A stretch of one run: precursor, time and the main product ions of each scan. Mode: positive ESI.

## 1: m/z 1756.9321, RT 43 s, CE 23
m/z	intensidade
837.9823	100
315.0186	91
1310.2745	89
1089.7345	88
257.5161	87
663.8821	86
944.4536	83
1176.5875	83
856.7123	80
560.1704	79
203.8281	77
214.2465	73
164.3843	71

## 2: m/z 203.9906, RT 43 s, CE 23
m/z	intensidade
203.9904	100
88.9783	17
63.0773	10

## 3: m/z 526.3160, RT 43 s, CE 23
m/z	intensidade
393.0402	100
410.7728	81
138.3375	77
90.6620	77
97.6141	75
140.1078	75
102.7204	71

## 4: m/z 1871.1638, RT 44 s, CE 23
m/z	intensidade
987.1804	100
1496.4211	96
418.9843	94
1456.0369	89
515.6519	88
302.4436	82

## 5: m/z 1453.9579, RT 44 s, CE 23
m/z	intensidade
1157.0562	100
1185.9695	95
209.9136	90
736.7967	87
1000.5625	86
176.1542	86
372.0856	85
340.7702	79

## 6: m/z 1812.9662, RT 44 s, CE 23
m/z	intensidade
557.7411	100
172.4728	98
1743.8444	94
268.3942	91
213.6116	90
474.4982	87
337.9810	86
1187.1731	85
177.4167	80
203.1644	76
160.7548	74

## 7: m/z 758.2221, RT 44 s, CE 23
m/z	intensidade
299.0618	100
429.0886	43
503.1075	39
355.0703	38
415.0364	38
359.0287	29
281.0509	28
239.0945	18
221.0844	14
149.0451	10
295.1037	9
341.0181	9
225.0432	8
758.2280	7

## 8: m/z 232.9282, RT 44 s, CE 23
m/z	intensidade
123.9877	100
138.1125	87
106.0193	83

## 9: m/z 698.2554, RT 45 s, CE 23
m/z	intensidade
295.1029	100
369.1221	76
221.0844	57
239.0956	52
651.2775	31
202.0957	30
617.5735	29
346.3792	28
87.0913	27
116.0067	26
83.9586	25
135.1743	25
221.2578	25

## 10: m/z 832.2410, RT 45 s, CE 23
m/z	intensidade
355.0697	100
299.0620	30
239.0949	19
429.0903	19
415.0369	17
281.0510	12
221.0846	11
503.1055	9
355.0956	8
200.0593	7
225.0440	7
380.7554	7
582.3547	7
178.1348	7

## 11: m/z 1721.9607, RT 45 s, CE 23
m/z	intensidade
1721.9558	100
1304.2947	25
1523.9315	25
1371.5426	25
1503.9806	25
922.5726	24
1251.1643	23
1627.3827	23
264.2087	22
662.1428	22
151.3342	20

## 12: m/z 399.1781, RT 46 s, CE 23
m/z	intensidade
399.1778	100
348.7982	2
283.2547	2
245.1724	2
245.8677	2
142.8487	2
300.9602	2

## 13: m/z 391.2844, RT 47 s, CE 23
m/z	intensidade
88.9782	100
357.8162	78
83.4086	74
53.8766	70
308.6610	64
58.0999	63
198.5316	62
145.2616	60
91.2771	59
91.1569	58
63.1745	57
210.2535	56

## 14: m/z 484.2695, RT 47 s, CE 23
m/z	intensidade
484.2735	100
130.9504	62
317.1706	59
68.0488	54
256.1053	54
223.1132	52
86.0698	52
77.0048	51
311.3852	51
53.0515	48

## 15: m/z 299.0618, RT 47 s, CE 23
m/z	intensidade
299.0620	100
225.1276	59

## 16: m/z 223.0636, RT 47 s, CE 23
m/z	intensidade
223.0637	100
163.9188	8

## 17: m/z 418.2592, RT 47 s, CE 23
m/z	intensidade
243.1235	100
68.9941	95
188.1769	87
129.0123	83
193.1842	83

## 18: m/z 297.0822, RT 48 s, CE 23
m/z	intensidade
74.0236	100
126.8785	81
73.0928	80

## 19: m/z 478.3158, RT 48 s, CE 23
m/z	intensidade
79.9414	100
302.5238	99
75.3336	94
195.5613	90
51.6143	88
113.5807	88
349.4922	88
199.5857	82

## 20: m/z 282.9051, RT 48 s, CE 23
m/z	intensidade
127.1214	100
97.9154	99
99.1381	92
162.9901	90
158.8390	82
110.1310	79

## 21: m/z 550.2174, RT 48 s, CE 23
m/z	intensidade
394.1010	100
67.0012	87
218.2601	83
148.8273	77

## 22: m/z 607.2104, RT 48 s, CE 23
m/z	intensidade
443.6701	100
588.7371	98
324.0912	91
147.1168	84

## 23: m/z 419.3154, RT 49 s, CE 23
m/z	intensidade
197.0139	100
197.1150	96
92.0369	83
103.8753	83
84.9341	82

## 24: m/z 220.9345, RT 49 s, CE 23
m/z	intensidade
90.9764	100
105.7528	20
88.9780	19
62.4826	17
52.3990	17
101.7628	16
199.7484	16

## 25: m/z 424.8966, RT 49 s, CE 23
m/z	intensidade
130.0210	100
214.8488	95
189.8166	88

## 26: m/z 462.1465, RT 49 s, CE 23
m/z	intensidade
440.6265	100
65.6532	92
60.5958	90
405.6231	84
96.8742	81
50.7960	80
267.5452	79
71.7667	78
403.0128	78
100.9847	72

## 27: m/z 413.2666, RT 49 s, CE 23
m/z	intensidade
413.2658	100
335.3268	21
70.9803	20
58.0798	18
320.8534	17
289.0981	15

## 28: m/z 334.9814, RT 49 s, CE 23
m/z	intensidade
205.0232	100
108.9654	74
119.8868	65
256.1491	63
275.0419	60

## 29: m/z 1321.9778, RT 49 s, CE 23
m/z	intensidade
1321.9877	100
1171.8823	19
621.0272	15
283.0922	14

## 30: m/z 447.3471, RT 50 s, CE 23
m/z	intensidade
200.0797	100
67.9251	100
57.0237	99
63.0016	89

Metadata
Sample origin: Homo sapiens
Acquired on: Thermo Orbitrap Exploris 240
Study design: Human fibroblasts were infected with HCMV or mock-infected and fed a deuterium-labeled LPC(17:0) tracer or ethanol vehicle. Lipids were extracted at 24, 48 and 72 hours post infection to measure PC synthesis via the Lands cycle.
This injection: strain: HFF-hTERT fibroblasts; material: cultured fibroblast cells; treatment: mock infection; time: 24 hours post infection; chromatography: Reversed phase; Phenomenex Kinetex C18 (100 x 2.1mm,2.6um)
Study: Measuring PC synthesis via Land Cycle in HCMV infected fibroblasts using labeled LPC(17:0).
